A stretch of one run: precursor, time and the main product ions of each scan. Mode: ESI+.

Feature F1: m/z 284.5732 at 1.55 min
mz,intensity
163.041,100
273.066,48
237.031,11
201.010,10
272.052,9
282.071,8
264.051,7
205.203,7
219.016,7
281.047,7
99.072,6
255.059,6
205.050,6
212.059,6

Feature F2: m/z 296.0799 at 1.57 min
mz,intensity
273.065,100
163.041,98
105.033,86
219.020,19
282.069,16
164.045,15
189.003,14
291.044,14
145.050,12
181.002,12
201.034,12
98.977,11
193.052,11
271.008,10

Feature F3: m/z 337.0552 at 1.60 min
mz,intensity
337.051,100
335.165,45
335.089,27
147.048,25
177.074,24
147.116,21
294.922,21
219.019,18
187.091,17
287.063,17
208.078,16
238.021,16
223.020,15
199.045,15

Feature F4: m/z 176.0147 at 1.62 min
mz,intensity
145.030,100
176.018,46
150.019,38
158.002,30
163.080,30
146.034,29
174.052,28
159.006,27
134.040,26
133.065,24
159.068,24
149.063,23
159.116,23
117.034,22

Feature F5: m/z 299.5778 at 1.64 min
mz,intensity
279.064,100
193.050,91
85.027,18
237.029,14
251.995,12
288.074,12
219.022,9
147.980,9
178.031,9
99.046,9
192.041,9
291.029,9
270.060,8
129.049,8

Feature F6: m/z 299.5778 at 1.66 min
mz,intensity
279.063,100
193.052,81
237.033,19
285.028,15
219.023,15
270.062,14
85.028,13
178.023,13
194.055,13
234.993,12
185.030,12
117.042,11
203.024,11
218.020,9

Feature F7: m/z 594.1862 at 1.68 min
mz,intensity
207.067,100
369.114,35
351.111,17
175.040,15
208.071,15
337.104,11
147.046,9
176.042,7
364.134,7
207.023,6
157.039,6
591.237,5
594.189,5
552.649,5

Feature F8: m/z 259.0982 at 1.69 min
mz,intensity
259.098,100
229.051,12
227.066,7
244.074,5
201.059,5
239.084,4
246.115,4
252.955,3
234.942,3
184.052,3
205.054,3
217.048,3
142.986,2
185.041,2

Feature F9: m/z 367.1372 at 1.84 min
mz,intensity
367.134,100
205.122,71
187.117,64
177.055,34
102.059,22
131.087,21
160.098,18
207.070,18
191.058,18
305.140,16
326.131,15
283.052,14
342.876,14
263.121,14

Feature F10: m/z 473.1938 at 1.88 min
mz,intensity
473.195,100
160.077,33
121.029,21
280.098,11
471.144,8
145.052,7
148.077,7
442.149,7
161.137,6
313.094,5
161.073,5
191.123,4
437.171,3
191.092,3

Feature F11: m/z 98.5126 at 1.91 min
mz,intensity
98.513,100
87.006,23
96.011,4

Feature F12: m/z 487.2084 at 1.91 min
mz,intensity
487.209,100
160.078,22
485.162,12
280.093,11
485.202,7
259.100,6
121.030,6
151.076,5
475.319,5
278.984,4
411.470,4
311.051,4
356.858,4
387.021,4

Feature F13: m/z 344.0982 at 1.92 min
mz,intensity
134.061,100
344.094,31
135.063,15
243.182,7
116.048,6
187.048,6
180.073,6
245.001,6
190.093,5
250.940,5
198.949,5
302.119,5
304.100,5
132.043,5

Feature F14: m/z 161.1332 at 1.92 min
mz,intensity
161.136,100
119.084,14
105.072,12
113.960,10
133.102,5
125.091,5
91.052,4
145.067,4
107.086,4

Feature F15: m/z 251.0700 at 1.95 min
mz,intensity
206.082,100
120.080,49
251.071,34
238.120,30
207.089,27
146.060,25
177.005,22
234.080,15
159.000,13
181.986,12
219.026,12
147.119,12
217.028,11
164.051,11

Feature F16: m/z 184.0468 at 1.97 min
mz,intensity
159.969,100
133.978,38
141.958,27
184.046,24
177.982,24
113.962,21
131.980,21
97.966,16
179.981,16
170.045,15
178.059,14
142.990,13
164.995,12
155.034,12

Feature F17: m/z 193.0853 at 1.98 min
mz,intensity
193.083,100
135.044,8
146.059,7
121.102,7
167.968,6
151.110,5
147.067,5
171.965,4
176.970,4
99.004,3

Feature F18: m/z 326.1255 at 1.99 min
mz,intensity
134.062,100
239.068,60
326.122,39
297.118,36
323.100,35
300.057,33
203.037,31
228.086,30
324.062,29
141.986,28
255.895,27
84.962,26
256.092,26
304.023,26

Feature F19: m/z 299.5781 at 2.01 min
mz,intensity
193.050,100
288.068,65
288.109,38
194.051,30
227.040,23
193.019,20
219.018,19
193.180,16
231.096,15
81.033,14
234.085,14
278.007,14
207.080,13
216.082,13

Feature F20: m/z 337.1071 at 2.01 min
mz,intensity
337.105,100
244.136,15
262.148,13
302.173,12
193.053,11
312.937,9
320.186,9
287.079,8
326.089,8
269.085,7
294.924,6
146.979,6
81.034,5
220.070,5

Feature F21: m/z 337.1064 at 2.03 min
mz,intensity
337.107,100
312.928,17
319.115,13
216.120,12
295.021,11
97.033,11
155.089,10
254.042,10
258.118,10
152.057,9
169.113,9
259.048,9
165.026,9
138.092,9

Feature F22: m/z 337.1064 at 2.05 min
mz,intensity
337.107,100
237.032,25
207.067,20
219.018,15
285.064,14
258.079,14
294.920,13
273.059,12
323.073,12
317.043,10
147.004,8
161.019,8
295.188,8
312.943,8

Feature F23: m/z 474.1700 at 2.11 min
mz,intensity
430.180,100
474.172,86
185.099,74
431.183,28
127.033,24
203.071,17
186.107,16
230.098,8
432.180,7
204.074,5
126.024,5
223.058,3
175.039,3
187.101,3

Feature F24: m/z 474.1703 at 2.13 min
mz,intensity
430.181,100
474.170,92
185.099,60
431.183,22
127.033,17
203.072,16
186.105,15
177.057,6
126.025,6
230.096,5
432.181,4
245.084,3
187.095,3
175.040,3

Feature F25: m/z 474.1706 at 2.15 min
mz,intensity
430.182,100
185.099,68
474.171,61
177.056,33
127.033,19
431.186,19
203.073,15
186.105,15
207.141,10
225.152,10
245.085,7
126.026,7
323.047,7
121.065,6

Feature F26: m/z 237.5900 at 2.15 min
mz,intensity
203.072,100
230.096,69
127.034,34
186.105,32
175.038,29
231.099,19
219.101,16
204.075,13
147.043,11
236.089,10
123.125,10
187.035,9
189.048,9
231.932,8

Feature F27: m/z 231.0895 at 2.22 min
mz,intensity
231.093,100
215.057,33
209.106,28
213.082,28
186.045,24
214.060,24
171.022,22
208.058,22
186.074,21
195.077,21
221.065,21
204.064,20
177.013,18
188.056,18

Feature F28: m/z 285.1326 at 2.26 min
mz,intensity
285.132,100
243.052,12
183.067,10
274.073,6
258.081,5
283.076,4
97.030,4
226.052,4
242.042,3
221.015,3
257.034,3
268.067,3
271.055,3
225.173,3

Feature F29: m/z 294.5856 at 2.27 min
mz,intensity
273.067,100
282.069,71
216.052,63
287.036,52
133.050,47
151.045,41
272.091,34
183.063,33
219.099,32
291.035,31
243.072,30
219.026,29
115.039,29
169.050,28

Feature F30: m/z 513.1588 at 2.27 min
mz,intensity
513.156,100
263.094,53
510.329,36
229.086,23
511.335,19
511.226,17
335.094,13
247.101,11
330.275,11
511.115,11
207.066,10
232.100,9
264.093,9
511.154,9

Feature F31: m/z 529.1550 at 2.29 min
mz,intensity
529.149,100
263.092,34
317.089,29
235.056,17
268.049,12
217.050,11
269.170,11
298.135,11
161.131,10
290.160,10
321.068,10
507.185,10
463.102,10
433.227,9

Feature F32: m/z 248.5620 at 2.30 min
mz,intensity
151.039,100
237.049,20
203.027,18
246.055,17
221.044,16
124.994,13
179.020,12
175.050,11
152.046,11
219.026,8
235.079,8
214.042,8
242.217,8
177.052,8

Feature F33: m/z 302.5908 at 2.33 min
mz,intensity
105.034,100
237.032,69
298.077,67
279.042,45
201.008,34
280.059,30
224.108,29
98.976,28
225.108,21
85.027,16
301.069,16
299.081,15
195.019,15
219.020,14

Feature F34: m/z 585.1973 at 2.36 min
mz,intensity
585.194,100
365.111,46
279.041,39
224.104,34
405.191,28
105.034,16
167.070,15
280.069,15
303.092,15
426.151,15
460.137,15
189.010,13
298.064,11
439.087,10

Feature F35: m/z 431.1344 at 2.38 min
mz,intensity
431.133,100
201.167,13
229.087,10
343.152,9
362.128,8
264.117,7
319.068,7
354.874,6
342.145,6
338.880,6
273.043,6
220.998,6
291.122,6
406.158,6

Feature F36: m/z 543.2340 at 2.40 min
mz,intensity
543.236,100
507.507,22
177.053,18
510.002,16
498.494,13
336.129,12
160.079,12
395.482,11
173.023,9
250.913,9
191.037,8
499.498,8
369.119,7
498.996,7

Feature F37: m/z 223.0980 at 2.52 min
mz,intensity
121.029,100
223.095,65
182.995,9
178.048,8
176.980,7
119.055,6
208.021,6
146.960,6
190.029,5
122.035,5
199.993,5
171.959,5
163.037,5
194.994,5

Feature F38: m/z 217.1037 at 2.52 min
mz,intensity
121.065,100
134.060,100
217.103,10
135.064,10
122.068,7
116.051,5
209.091,3
136.069,3
193.063,2
93.069,2
170.051,2
103.056,2

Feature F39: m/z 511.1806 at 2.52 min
mz,intensity
511.181,100
425.143,53
508.181,28
509.189,20
242.121,18
188.074,18
426.149,15
260.129,12
243.125,11
251.071,11
223.094,9
281.076,9
245.079,8
127.037,8

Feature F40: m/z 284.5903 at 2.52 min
mz,intensity
205.087,100
212.050,40
85.028,29
256.079,28
223.096,26
237.027,22
219.029,20
250.757,19
283.085,19
252.061,18
179.017,17
230.064,16
213.053,15
76.077,14

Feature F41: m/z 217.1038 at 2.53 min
mz,intensity
121.065,100
134.061,97
217.104,14
122.069,7
135.064,6
152.069,5
116.051,4
103.054,4
93.069,3

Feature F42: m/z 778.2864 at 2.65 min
mz,intensity
778.284,100
649.232,35
121.064,22
433.147,20
529.165,20
697.219,18
455.199,17
207.062,17
237.044,16
624.049,14
613.040,13
369.023,13
774.249,13
163.077,12

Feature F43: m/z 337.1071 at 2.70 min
mz,intensity
337.106,100
291.049,11
312.926,10
229.089,8
98.970,8
159.040,8
214.267,8
219.050,8
272.073,8
184.087,8
223.058,8
242.113,8
294.925,8
302.096,8

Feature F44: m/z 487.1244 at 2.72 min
mz,intensity
487.123,100
323.075,81
187.037,21
219.177,12
105.017,10
165.055,8
201.168,7
409.202,7
324.081,6
127.040,6
159.038,6
191.180,5
484.206,5
159.116,5

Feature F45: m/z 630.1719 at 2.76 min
mz,intensity
303.087,100
630.175,83
476.116,22
304.094,21
129.055,19
207.069,16
611.192,16
177.054,15
449.138,15
153.019,11
465.146,11
612.207,10
325.069,9
395.071,8

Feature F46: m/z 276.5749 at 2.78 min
mz,intensity
207.067,100
256.063,56
222.050,55
175.039,54
203.025,33
265.065,29
147.045,22
221.034,19
179.024,18
119.050,18
161.013,17
124.992,15
143.005,13
231.054,13

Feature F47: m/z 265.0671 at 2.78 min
mz,intensity
207.068,100
222.051,59
175.041,41
256.063,27
265.065,27
203.026,23
161.014,22
221.035,19
147.043,18
263.047,16
179.020,14
189.010,13
249.018,12
187.047,12

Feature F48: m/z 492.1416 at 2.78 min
mz,intensity
207.067,100
409.112,40
175.040,24
369.120,18
208.070,15
147.045,9
119.050,8
440.116,7
351.111,6
492.137,6
410.117,6
449.122,5
359.092,4
469.103,3

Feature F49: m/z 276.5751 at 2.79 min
mz,intensity
207.067,100
256.064,54
222.049,47
265.069,43
175.039,42
203.024,39
221.034,30
147.045,21
119.050,20
231.052,17
179.022,16
208.069,16
143.004,13
161.015,13

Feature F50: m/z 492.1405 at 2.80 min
mz,intensity
207.066,100
409.112,43
175.039,20
369.120,16
208.069,16
351.106,6
247.099,6
147.045,6
440.118,5
370.123,5
410.112,5
119.050,5
492.141,4
359.095,3

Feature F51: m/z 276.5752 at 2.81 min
mz,intensity
207.068,100
265.069,57
256.066,52
221.036,33
175.041,30
234.954,29
203.023,28
147.047,25
143.001,24
222.050,21
119.051,18
257.967,18
179.025,17
213.044,14

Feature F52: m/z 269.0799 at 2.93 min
mz,intensity
269.079,100
177.010,11
190.862,9
258.729,9
175.014,8
238.081,8
249.823,8
250.077,7
251.076,7
266.961,7
156.084,6
267.144,6
232.061,6
225.055,6

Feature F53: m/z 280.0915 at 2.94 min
mz,intensity
280.090,100
219.020,12
98.975,12
201.061,11
237.030,10
173.015,9
177.010,8
191.033,8
260.968,8
256.071,7
168.007,7
238.039,7
195.096,7
267.060,7

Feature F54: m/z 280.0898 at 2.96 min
mz,intensity
280.090,100
85.027,31
272.061,19
271.085,16
193.015,14
126.984,11
132.989,11
254.041,10
190.068,10
239.974,10
263.244,10
177.007,9
198.057,9
193.087,8

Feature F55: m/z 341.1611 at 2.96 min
mz,intensity
167.072,100
231.101,23
189.090,20
187.076,18
221.120,15
85.029,15
315.928,13
249.111,12
207.093,11
317.080,11
219.097,10
209.124,10
271.093,10
209.069,9

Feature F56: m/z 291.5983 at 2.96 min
mz,intensity
280.092,100
271.080,15
85.027,12
272.062,12
254.044,11
281.089,9
83.049,9
269.079,9
251.070,8
237.030,6
287.080,6
265.086,6
201.006,6
179.045,6

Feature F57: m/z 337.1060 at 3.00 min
mz,intensity
337.108,100
294.920,10
266.096,9
207.064,8
306.054,7
221.064,6
288.022,6
219.021,6
205.088,6
140.990,5
234.108,5
275.175,5
241.098,5
244.090,5

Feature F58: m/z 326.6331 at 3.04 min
mz,intensity
265.090,100
285.113,52
228.090,45
252.102,45
163.061,42
95.050,40
291.042,40
245.081,38
97.028,36
271.103,36
256.092,34
297.106,33
219.082,32
252.088,31

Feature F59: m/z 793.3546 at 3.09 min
mz,intensity
793.357,100
207.065,11
208.074,10
312.189,10
335.135,8
729.344,8
311.104,7
684.352,7
790.231,7
242.116,6
412.154,6
459.249,6
465.256,6
741.517,6

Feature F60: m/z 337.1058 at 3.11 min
mz,intensity
337.105,100
305.051,13
212.108,11
294.925,11
294.905,9
296.083,9
320.190,9
314.918,9
245.098,8
189.089,8
242.138,8
120.088,7
124.957,7
157.084,7

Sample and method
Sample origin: Citrus sinensis
Instrument: maXis 4G
Preparation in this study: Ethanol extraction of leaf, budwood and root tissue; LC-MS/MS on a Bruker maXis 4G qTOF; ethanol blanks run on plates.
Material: Roots
Disease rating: 3.5
Extract: ethanol
Health: Sick
Strain: Hamlin scion
Genotype: rootstock Swingle
Setting: orchard grove
Title: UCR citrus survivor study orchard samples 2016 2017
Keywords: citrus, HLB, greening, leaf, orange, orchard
